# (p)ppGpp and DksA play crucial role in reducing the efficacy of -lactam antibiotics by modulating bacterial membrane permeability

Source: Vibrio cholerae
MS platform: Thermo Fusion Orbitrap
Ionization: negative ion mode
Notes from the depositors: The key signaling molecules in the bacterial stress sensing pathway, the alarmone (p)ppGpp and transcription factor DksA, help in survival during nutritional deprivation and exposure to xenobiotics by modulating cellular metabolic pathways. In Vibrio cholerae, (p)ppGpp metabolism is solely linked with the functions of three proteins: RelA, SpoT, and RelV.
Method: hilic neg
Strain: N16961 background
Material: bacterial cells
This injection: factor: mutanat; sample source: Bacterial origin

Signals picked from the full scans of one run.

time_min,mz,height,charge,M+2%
2.11,452.2786,1.7e4,-,-
2.11,945.3439,1.7e4,-,-
2.11,944.6789,1.6e4,-,-
2.11,949.2454,1.6e4,-,-
2.11,889.5120,1.5e4,2,-
2.11,434.4909,1.5e4,-,-
2.11,728.6717,1.4e4,-,-
2.11,704.3063,1.3e4,-,-
2.11,589.3264,1.2e4,-,-
2.11,662.6606,9.9e3,-,-
2.11,864.5076,8.5e3,-,-
2.14,840.6693,4.2e4,-,-
2.14,982.0114,3.7e4,-,-
2.14,730.0030,3.5e4,-,-
2.14,551.9941,3.4e4,-,-
2.14,450.2629,3.4e4,-,-
2.14,785.6689,3.0e4,-,-
2.14,942.5155,2.8e4,-,-
2.14,872.6763,2.8e4,-,-
2.14,834.0129,2.6e4,-,-
2.14,782.3404,2.6e4,-,-
2.14,678.3312,2.6e4,-,-
2.14,928.3423,2.4e4,-,-
2.14,445.9874,2.4e4,-,-
2.14,445.3219,2.4e4,-,-
2.14,977.3518,2.4e4,-,-
2.14,800.6740,2.1e4,-,-
2.14,877.2594,2.1e4,-,-
2.14,787.0002,2.1e4,-,-
2.14,945.2610,1.9e4,-,-
2.14,839.2553,1.7e4,1,-
2.14,820.3387,1.7e4,-,-
2.14,300.9842,1.4e4,-,-
2.14,661.9946,1.4e4,-,-
2.14,461.6584,1.4e4,-,-
2.14,818.3422,1.3e4,-,-
2.14,700.9783,1.3e4,-,-
2.14,549.9971,1.2e4,-,-
2.14,804.6681,1.1e4,-,-
2.14,850.7585,1.1e4,-,-
2.14,946.6762,1.1e4,3,-
2.14,821.6703,1.1e4,-,-
2.14,304.9784,1.1e4,-,-
2.14,257.0781,1.0e4,-,-
2.14,786.0021,9.8e3,-,-
2.14,951.2421,9.4e3,-,-
2.14,555.3225,9.3e3,-,-
2.14,338.9490,7.8e3,-,-
2.17,464.9866,5.9e4,-,-
2.17,979.3486,4.9e4,-,-
2.17,515.9927,4.6e4,-,-
2.17,265.1481,4.0e4,-,-
2.17,835.5104,3.5e4,-,-
2.17,783.6720,3.5e4,-,-
2.17,480.6575,3.3e4,-,-
2.17,766.6697,3.0e4,-,-
2.17,436.4879,3.0e4,-,-
2.17,660.6636,2.9e4,-,-
2.17,297.1532,2.7e4,-,-
2.17,874.6735,2.5e4,-,-
2.17,657.3350,2.4e4,-,-
2.17,729.3373,2.2e4,-,-
2.17,661.3290,2.2e4,-,-
2.17,926.3454,2.2e4,-,-
2.17,804.0023,2.1e4,-,-
2.17,842.0013,2.1e4,-,-
2.17,365.2466,2.1e4,-,-
2.17,605.6630,2.0e4,-,-
2.17,623.9961,2.0e4,-,-
2.17,587.3296,2.0e4,-,-
2.17,781.6749,1.8e4,-,-
2.17,588.6609,1.8e4,-,-
2.17,984.6742,1.6e4,-,-
2.17,732.6656,1.6e4,-,-
2.17,976.6861,1.5e4,-,-
2.17,749.0024,1.5e4,-,-
2.17,932.2606,1.5e4,-,-
2.17,695.6659,1.5e4,-,-
2.17,483.3202,1.4e4,-,-
2.17,728.0062,1.4e4,-,-
2.17,586.6637,1.4e4,-,-
2.17,930.2634,1.3e4,-,-
2.17,487.4940,1.3e4,-,-
2.17,819.0078,1.3e4,-,-
2.17,623.3305,1.2e4,-,-
2.17,518.6555,1.2e4,-,-
2.17,569.9946,1.2e4,-,-
2.17,976.0201,1.0e4,-,-
2.17,680.3281,9.8e3,-,-
2.17,639.0013,9.1e3,-,-
2.20,374.2451,4.2e4,-,-
2.20,767.3356,3.3e4,-,-
2.20,872.0106,2.9e4,-,-
2.20,802.6714,2.9e4,-,-
2.20,553.3254,2.8e4,-,-
2.20,930.7632,2.4e4,1,47
2.20,466.9835,2.4e4,-,-
2.20,587.9955,2.4e4,-,-
2.20,444.6562,2.3e4,-,-
2.20,553.9910,2.3e4,-,-
2.20,837.7568,2.0e4,2,-
2.20,267.0737,1.7e4,-,-
2.20,570.9931,1.5e4,-,-
2.20,878.7571,1.3e4,-,-
2.20,763.3413,1.0e4,-,-
2.20,904.7600,9.7e3,-,-
2.20,876.6704,9.0e3,-,-
2.23,980.0142,5.8e4,1,-
2.23,981.3458,5.5e4,-,-
2.23,677.6653,3.7e4,-,-
2.23,408.9878,2.8e4,-,-
2.23,692.0046,2.7e4,-,-
2.23,942.0163,2.6e4,-,-
2.23,551.3284,2.5e4,-,-
2.23,678.9968,2.5e4,-,-
2.23,640.9988,2.5e4,-,-
2.23,640.3328,2.1e4,-,-
2.23,428.3197,2.1e4,-,-
2.23,819.6731,2.0e4,-,-
2.23,501.6536,2.0e4,-,-
2.23,491.4883,2.0e4,-,-
2.23,948.0068,2.0e4,-,-
2.23,462.3239,1.9e4,-,-
2.23,332.4785,1.9e4,-,-
2.23,550.6625,1.9e4,-,-
2.23,604.9970,1.8e4,-,-
2.23,482.6545,1.8e4,-,-
2.23,842.2409,1.7e4,2,-
2.23,838.3398,1.7e4,-,-
2.23,843.6515,1.7e4,-,-
2.23,836.2592,1.5e4,2,-
2.23,944.2630,1.4e4,-,-
2.23,834.5117,1.4e4,-,-
2.23,352.9890,1.4e4,-,-
2.23,877.7583,1.3e4,2,-
2.23,694.3347,1.3e4,-,-
2.23,274.4827,1.2e4,-,-
2.23,893.0067,1.2e4,2,-
2.23,979.6815,1.2e4,-,-
2.23,492.4869,1.2e4,-,-
2.23,408.6550,1.1e4,-,-
2.23,425.6570,9.8e3,-,-
2.23,447.9845,9.7e3,-,-
2.26,499.6565,5.8e4,-,-
2.26,303.9798,5.8e4,-,-
2.26,355.9846,4.6e4,-,-
2.26,692.6703,4.4e4,-,-
2.26,361.0751,4.1e4,-,-
2.26,659.3321,4.0e4,-,-
2.26,517.9899,3.8e4,1,36
2.26,732.0002,3.7e4,-,-
2.26,463.9880,3.5e4,-,-
2.26,302.9813,3.5e4,-,-
2.26,835.0111,3.5e4,3,-
2.26,250.9766,3.3e4,-,-
2.26,517.3241,3.2e4,-,-
2.26,357.9816,3.1e4,-,-
2.26,383.4848,3.1e4,-,-
2.26,765.3386,3.0e4,-,-
2.26,500.9878,3.0e4,-,-
2.26,552.6597,2.9e4,-,-
2.26,516.6586,2.8e4,3,-
2.26,437.4865,2.8e4,-,-
2.26,658.0007,2.7e4,-,-
2.26,479.9918,2.7e4,-,-
2.26,642.9954,2.6e4,-,-
2.26,490.4898,2.6e4,-,-
2.26,731.3346,2.6e4,-,-
2.26,768.0011,2.6e4,-,-
2.26,199.9703,2.5e4,-,-
2.26,276.4798,2.5e4,-,-
2.26,675.6682,2.2e4,-,-
2.26,841.0033,2.1e4,-,-
2.26,110.9167,2.1e4,-,-
2.26,927.6765,2.0e4,-,-
2.26,275.4812,2.0e4,-,-
2.26,768.6672,2.0e4,-,-
2.26,606.9944,1.9e4,-,-
2.26,438.4850,1.8e4,-,-
2.26,465.9851,1.7e4,-,-
2.26,875.3393,1.7e4,-,-
2.26,702.3095,1.6e4,-,-
2.26,286.0715,1.5e4,-,-
2.26,151.0611,1.5e4,-,-
2.26,945.7609,1.5e4,-,-
2.26,447.3189,1.2e4,-,-
2.26,749.6671,1.2e4,-,-
2.26,543.4930,1.2e4,-,-
2.26,929.0090,1.2e4,-,-
2.26,799.3425,1.2e4,-,-
2.26,979.0159,1.1e4,-,-
2.26,429.6510,1.0e4,-,-
2.26,172.0978,9.5e3,-,-
2.26,439.4835,9.0e3,-,-
2.26,595.4977,7.4e3,-,-
2.26,114.8940,7.1e3,-,-
2.26,382.9050,6.9e3,-,-
2.29,980.6802,4.9e4,-,-
2.29,500.3222,4.6e4,-,-
2.29,943.0144,4.0e4,2,-
2.29,945.5109,4.0e4,-,-
2.29,874.0078,3.0e4,-,-
2.29,127.0165,2.9e4,-,-
2.29,489.4912,2.8e4,-,-
2.29,220.9380,2.7e4,-,-
2.29,463.6553,2.0e4,-,-
2.29,927.0109,2.0e4,-,-
2.29,784.0047,1.9e4,-,-
2.29,871.3451,1.9e4,-,-
2.29,839.7539,1.9e4,-,-
2.29,891.5093,1.7e4,2,-
2.29,496.3280,1.6e4,-,-
2.29,426.3226,1.6e4,-,-
2.29,428.9855,1.4e4,-,-
2.29,980.3472,1.4e4,-,-
2.29,410.6519,1.4e4,-,-
2.29,747.6699,1.3e4,-,-
2.29,769.3326,1.3e4,-,-
2.29,748.3367,1.2e4,-,-
2.29,876.7598,1.0e4,-,-
2.29,542.4944,1.0e4,-,-
2.29,933.2589,1.0e4,-,-
2.29,842.6667,9.3e3,-,-
2.29,319.2410,8.9e3,-,-
2.29,130.9571,7.8e3,-,-
2.32,803.3374,1.9e4,-,-
2.32,554.6569,1.7e4,-,-
2.32,730.5023,1.6e4,2,-
2.32,607.6602,1.4e4,-,-
2.32,643.6614,1.4e4,-,-
2.32,170.0239,1.4e4,-,-
2.32,277.4783,1.3e4,-,-
2.32,596.4963,1.2e4,-,-
2.32,597.4949,1.1e4,-,-
2.32,380.4892,1.1e4,-,-
2.32,917.0128,1.1e4,-,-
2.32,817.6766,9.3e3,-,-
2.35,106.9226,5.8e4,-,-
2.35,246.9824,2.9e4,-,-
2.35,515.3270,2.1e4,-,-
2.35,426.9883,2.0e4,-,-
2.35,514.6613,1.3e4,-,-
2.35,946.2588,1.2e4,-,-
2.38,96.9874,5.9e4,-,-
2.38,497.6595,4.6e4,-,-
2.38,218.9409,4.0e4,-,-
2.38,783.0063,3.6e4,-,-
2.38,127.0166,3.2e4,-,-
2.38,496.9937,3.1e4,-,-
2.38,83.0249,2.6e4,-,-
2.38,112.9991,2.3e4,-,-
2.38,840.3376,1.2e4,-,-
2.38,625.3281,1.1e4,-,-
2.38,941.5170,1.1e4,-,-
2.38,787.6663,1.1e4,-,-
2.41,127.9432,5.3e4,-,-
2.41,354.9860,5.1e4,-,-
2.41,327.4859,3.5e4,-,-
2.41,91.9665,2.7e4,-,-
2.41,173.0819,2.6e4,-,-
2.41,698.6614,1.7e4,-,-
2.41,604.3311,1.6e4,-,-
2.41,129.0137,1.2e4,-,-
2.41,252.9736,1.1e4,-,-
2.41,502.3192,8.9e3,-,-
2.41,644.3268,8.7e3,-,-
2.44,299.9857,2.6e4,-,-
2.44,427.6541,2.1e4,-,-
2.44,305.9769,1.9e4,-,-
2.44,215.1289,1.1e4,-,-
2.44,703.6405,8.6e3,-,-
2.47,215.0099,1.0e4,-,-
2.47,157.0505,7.7e3,-,-
2.50,244.9856,9.1e3,-,-
2.50,846.3149,8.7e3,-,-
2.50,144.9917,7.8e3,-,-
2.50,260.0439,7.5e3,-,-
2.50,318.0611,7.0e3,-,-
2.53,164.8361,5.4e4,-,-
2.53,128.8920,4.0e4,-,-
2.53,146.8666,3.8e4,-,-
2.53,130.8890,3.6e4,-,-
2.53,144.8696,3.6e4,-,-
2.53,132.8862,1.4e4,-,-
2.53,158.8466,1.2e4,-,-
2.53,148.8637,1.2e4,-,-
2.56,88.0038,6.0e4,-,-
2.56,129.0556,6.0e4,-,-
2.56,164.8394,4.9e4,-,-
2.56,98.0246,4.0e4,-,-
2.56,129.0192,3.9e4,-,-
2.56,158.0821,3.8e4,-,-
2.56,243.1716,3.5e4,-,-
2.56,159.0662,2.8e4,-,-
2.56,112.0402,2.8e4,-,-
2.56,134.8647,1.7e4,-,-
2.56,192.0336,1.4e4,-,-
2.56,222.9681,1.3e4,-,-
2.56,278.9805,1.3e4,-,-
2.56,176.0386,1.2e4,-,-
2.56,131.0712,1.1e4,-,-
2.56,145.0869,1.1e4,-,-
2.56,143.0348,1.0e4,-,-
2.59,80.9650,4.5e4,-,-
2.59,300.1929,4.2e4,-,-
2.59,115.0035,4.0e4,-,-
2.59,142.0508,3.8e4,-,-
2.59,265.1326,3.8e4,-,-
2.59,127.0399,3.3e4,-,-
2.59,162.0420,3.3e4,-,-
2.59,241.1195,2.4e4,-,-
2.59,123.0216,2.3e4,-,-
2.59,184.0615,2.3e4,-,-
2.59,100.0039,2.0e4,-,-
2.59,289.0525,1.1e4,-,-
2.59,277.8033,1.1e4,-,-
2.59,168.8320,8.6e3,-,-
2.59,146.8755,7.0e3,-,-
2.62,287.0554,3.5e4,-,-
2.62,282.0331,3.3e4,-,-
2.62,112.0164,2.6e4,-,-
2.62,166.8344,2.5e4,-,-
2.62,92.0252,2.4e4,-,-
2.62,118.9181,2.4e4,-,-
2.62,125.0009,2.2e4,-,-
2.62,303.0635,2.0e4,-,-
2.62,279.0829,1.9e4,-,-
2.62,188.0565,1.7e4,-,-
2.62,227.0329,1.6e4,-,-
2.62,282.0465,1.3e4,-,-
2.62,366.0943,1.1e4,-,-
2.62,280.2818,1.1e4,-,-
2.62,156.0301,9.1e3,-,-
2.62,161.8422,9.1e3,-,-
2.62,147.0297,8.9e3,-,-
2.62,295.0338,8.7e3,-,-
2.62,141.0191,8.2e3,-,-
2.62,264.0550,7.6e3,-,-
2.62,325.0923,7.5e3,-,-
2.62,134.8659,7.4e3,-,-
2.62,136.8629,6.7e3,-,-
2.65,103.0399,4.7e4,-,-
2.65,430.1105,4.5e4,-,-
2.65,155.0460,2.8e4,-,-
2.65,136.0281,2.7e4,-,-
2.65,132.8677,2.4e4,-,-
2.65,168.8575,2.0e4,-,-
2.65,186.8285,1.9e4,-,-
2.65,82.9539,1.9e4,-,-
2.65,366.1801,1.8e4,-,-
2.65,115.9205,1.1e4,-,-
2.65,244.9404,8.2e3,-,-
2.65,338.6890,6.7e3,-,-
2.65,124.0402,6.6e3,-,-
2.65,183.1026,5.1e3,-,-
2.68,334.6942,5.7e4,-,-
2.68,320.8703,4.9e4,-,-
2.68,260.7615,4.7e4,-,-
2.68,318.8731,4.6e4,-,-
2.68,284.8935,4.5e4,-,-
2.68,333.0941,4.4e4,-,-
2.68,316.7229,3.8e4,-,-
2.68,157.0869,3.1e4,-,-
2.68,176.0022,3.0e4,-,-
2.68,132.9001,2.8e4,-,-
2.68,304.8965,2.5e4,-,-
2.68,336.6914,2.3e4,-,-
2.68,302.8990,2.2e4,-,-
2.68,266.9226,2.1e4,-,-
2.68,322.8675,2.0e4,-,-
2.68,162.9569,1.6e4,-,-
2.68,166.8605,1.6e4,-,-
2.68,392.6527,1.6e4,-,-
2.68,268.9199,1.6e4,-,-
2.68,278.9840,1.5e4,-,-
2.68,339.2001,1.4e4,-,-
2.68,243.9680,1.3e4,-,-
2.68,286.8912,1.3e4,-,-
2.68,265.1480,1.3e4,-,-
2.68,436.0015,1.3e4,-,-
2.68,404.6324,1.2e4,-,-
2.68,140.0352,1.0e4,-,-
2.68,153.0305,9.4e3,-,-
2.68,159.1026,9.0e3,-,-
2.68,130.0331,8.2e3,-,-
2.68,294.0500,7.7e3,-,-
2.68,281.0874,7.5e3,-,-
2.68,113.0606,7.1e3,-,-
2.68,210.9609,6.9e3,-,-
2.71,132.0123,3.9e4,-,-
2.71,352.9716,3.5e4,-,-
2.71,208.9638,3.2e4,-,-
2.71,152.0352,3.2e4,-,-
2.71,110.0246,3.2e4,-,-
2.71,377.1204,3.1e4,-,-
2.71,318.7201,3.0e4,-,-
2.71,242.7903,2.7e4,-,-
2.71,230.1035,2.6e4,-,-
2.71,217.0031,2.5e4,-,-
2.71,322.9886,2.5e4,-,-
